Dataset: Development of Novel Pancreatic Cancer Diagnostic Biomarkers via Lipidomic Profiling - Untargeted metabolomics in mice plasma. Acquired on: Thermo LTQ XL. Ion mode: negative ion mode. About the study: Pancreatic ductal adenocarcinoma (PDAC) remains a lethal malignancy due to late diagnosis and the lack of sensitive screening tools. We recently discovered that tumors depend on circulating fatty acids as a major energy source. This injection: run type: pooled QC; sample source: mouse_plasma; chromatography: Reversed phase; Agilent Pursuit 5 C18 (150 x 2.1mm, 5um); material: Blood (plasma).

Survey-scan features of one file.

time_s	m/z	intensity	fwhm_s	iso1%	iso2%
589	327.3	3.8e4	15	-	-
589	187.1	3.7e4	4	-	-
589	778.6	3.1e4	4	-	-
589	139.0	7.4e4	53	-	-
589	243.2	4.5e4	34	-	-
589	229.2	4.3e4	30	-	-
589	285.2	4.1e4	34	-	-
589	271.2	3.9e4	33	-	-
592	229.1	4.1e4	116	-	-
592	201.1	3.3e4	31	-	-
592	187.1	3.6e4	12	-	-
593	571.5	2.1e5	10	38	-
600	249.0	2.2e5	42	-	-
600	157.0	6.0e4	62	-	-
601	103.0	4.1e4	21	-	-
602	384.9	4.8e4	18	-	-
604	155.0	5.7e4	49	-	-
604	238.9	3.2e4	13	-	-
606	113.0	5.3e5	60	-	-
606	316.9	1.2e5	40	-	-
607	181.0	1.1e5	48	-	-
612	187.1	3.3e4	3	-	-
612	77.2	2.8e4	5	-	-
616	669.6	3.2e4	15	-	-
616	77.2	2.3e4	4	-	-
619	111.0	4.7e4	57	-	-
619	187.0	4.2e4	30	-	-
619	103.0	2.1e4	5	-	-
621	857.7	1.4e5	15	54	-
621	831.7	3.7e4	12	49	-
624	842.7	3.7e4	9	-	-
626	698.6	1.8e5	9	42	-
626	146.0	3.4e4	44	-	-
626	239.1	2.4e4	14	-	-
627	641.6	4.7e4	14	-	-
630	299.3	2.7e4	8	-	-
631	285.2	3.0e4	10	-	-
631	243.2	2.9e4	13	-	-
631	257.2	2.8e4	13	-	-
635	229.2	3.1e4	7	-	-
635	271.2	2.9e4	10	-	-
637	187.1	3.3e4	68	-	-
641	656.6	3.6e4	6	-	-
642	692.6	3.4e5	11	-	-
642	666.6	1.8e5	12	46	-
642	694.6	3.6e4	7	-	-
644	693.6	1.6e5	13	-	-
646	682.6	7.0e4	12	-	-
656	271.2	3.0e4	34	-	-
656	243.2	3.0e4	33	-	-
663	306.9	3.4e4	23	-	-
664	285.2	3.3e4	57	-	-
669	313.3	2.6e4	25	-	-
669	327.3	2.5e4	10	-	-
670	201.1	2.8e4	28	-	-
680	668.6	3.2e4	6	-	-
680	857.7	3.3e4	7	-	-
684	712.6	2.1e5	9	44	-
684	856.7	6.2e4	11	-	-
684	115.3	5.0e4	15	-	-
684	146.0	4.1e4	20	-	-
684	702.6	3.1e4	4	-	-
684	313.3	2.8e4	5	-	-
689	271.2	2.9e4	11	-	-
699	670.6	3.8e4	8	-	-
700	680.6	1.4e5	11	46	-
707	599.5	4.1e5	10	39	-
708	316.9	1.9e5	58	-	-
708	384.9	6.8e4	56	-	-
708	157.0	6.2e4	186	-	-
708	115.3	4.6e4	7	-	-
708	271.2	3.6e4	6	-	-
709	169.0	8.2e4	338	-	-
709	306.9	4.7e4	40	-	-
709	299.3	4.0e4	51	-	-
709	257.2	3.5e4	116	-	-
709	229.1	3.4e4	23	-	-
709	285.2	3.3e4	52	-	-
709	243.2	3.3e4	57	-	-
716	129.0	2.3e4	6	-	-
717	115.3	2.4e4	4	-	-
721	313.3	2.1e4	4	-	-
728	175.0	3.3e4	27	-	-
731	129.0	2.5e4	3	-	-
731	138.0	2.4e4	15	-	-
731	127.0	2.4e4	7	-	-
742	111.0	4.0e4	105	-	-
742	187.0	3.4e4	43	-	-
743	613.5	5.3e4	13	-	-
743	859.7	4.0e4	13	-	-
743	201.1	2.5e4	16	-	-
744	115.3	4.3e4	33	-	-
744	187.1	3.7e4	38	-	-
744	127.0	3.0e4	9	-	-
747	271.2	3.0e4	16	-	-
747	138.0	2.3e4	8	-	-
751	669.6	3.9e4	13	-	-
751	146.0	3.1e4	4	-	-
751	299.3	2.9e4	43	-	-
753	229.2	2.7e4	6	-	-
765	694.6	2.4e5	14	44	12
765	684.6	6.4e4	15	40	-
775	115.3	3.6e4	23	-	-
776	145.9	3.0e4	13	-	-
776	452.9	2.9e4	13	-	-
776	175.0	2.9e4	85	-	-
780	313.3	2.6e4	16	-	-
790	285.2	3.0e4	243	-	-
790	327.3	2.3e4	9	-	-
791	229.1	2.5e4	19	-	-
810	173.1	2.5e4	8	-	-
817	229.1	2.4e4	16	-	-
824	271.2	2.6e4	91	-	-
824	173.1	2.6e4	12	-	-
824	243.2	2.5e4	60	-	-
826	229.1	2.3e4	9	-	-
836	229.1	2.3e4	9	-	-
839	173.1	2.2e4	4	-	-
840	327.3	2.0e4	8	-	-
845	313.3	2.4e4	53	-	-
846	229.1	2.4e4	26	-	-
850	627.6	1.4e5	17	40	-
850	229.1	2.5e4	18	-	-
856	173.1	2.2e4	5	-	-
859	115.3	2.4e4	24	-	-
872	243.2	2.8e4	24	-	-
872	257.2	2.7e4	237	-	-
872	173.1	2.6e4	11	-	-
872	313.3	2.5e4	34	-	-
872	229.1	2.5e4	14	-	-
882	327.3	2.4e4	7	-	-
884	229.1	2.6e4	34	-	-
904	452.9	3.0e4	181	-	-
904	313.3	2.1e4	12	-	-
907	115.3	2.6e4	29	-	-
915	173.1	2.6e4	5	-	-
915	229.1	2.4e4	29	-	-
915	313.3	2.3e4	12	-	-
924	115.3	2.2e4	14	-	-
926	173.1	2.2e4	7	-	-
935	115.3	2.3e4	15	-	-
938	271.2	2.4e4	95	-	-
938	187.0	2.1e4	6	-	-
938	313.3	2.0e4	6	-	-
951	115.3	2.5e4	24	-	-
969	229.1	2.5e4	51	-	-
977	452.9	2.6e4	29	-	-
986	271.2	2.6e4	11	-	-
1000	313.3	2.1e4	4	-	-
1003	243.2	2.0e4	6	-	-
1031	139.0	1.0e5	38	-	-
1031	97.0	3.6e4	35	-	-
1035	219.0	3.0e4	15	-	-
1045	238.9	8.0e4	38	-	-
1050	111.0	4.1e4	6	-	-
1052	452.9	1.2e5	13	-	-
1054	129.0	1.2e5	16	-	-
1054	113.0	2.0e6	17	-	-
1054	249.0	1.2e6	16	-	-
1054	316.9	7.8e5	16	-	-
1054	181.0	6.1e5	16	-	-
1054	155.0	3.7e5	13	-	-
1054	384.9	3.3e5	15	-	-
1054	306.9	6.7e4	33	-	-
1057	227.0	2.1e5	15	-	-
1057	310.9	2.0e5	15	-	-
1057	378.9	1.5e5	11	-	-
1057	295.0	9.9e4	12	-	-
1058	159.0	3.5e5	6	-	-
1058	103.0	7.0e4	49	-	-
1059	269.0	6.5e4	5	-	-
1060	242.9	4.2e5	20	-	-
1060	159.0	3.8e5	3	-	-
1064	175.0	1.5e6	15	-	-
1064	304.9	3.7e5	8	-	-
1064	161.0	2.7e5	12	-	-
1064	288.9	2.6e5	7	-	-
1064	189.0	2.5e5	12	-	-
1064	262.9	1.2e5	8	-	-
1064	145.0	7.2e4	5	-	-
1064	278.9	6.5e4	5	-	-
1064	160.0	6.3e4	5	-	-
1064	147.0	6.1e4	12	-	-
1065	164.9	1.1e5	17	-	-
1065	173.0	8.2e4	9	-	-
1065	131.0	5.9e4	5	-	-
1068	139.0	6.5e4	37	-	-
1079	229.0	3.2e4	4	-	-
1081	238.9	4.3e4	97	-	-
1090	229.0	3.0e4	6	-	-
1106	378.9	3.6e4	19	-	-
1108	147.0	2.7e4	20	-	-
1140	254.9	3.7e4	44	-	-
1179	238.9	2.9e4	15	-	-
1183	130.0	2.7e4	14	-	-
1194	219.0	2.8e4	11	-	-
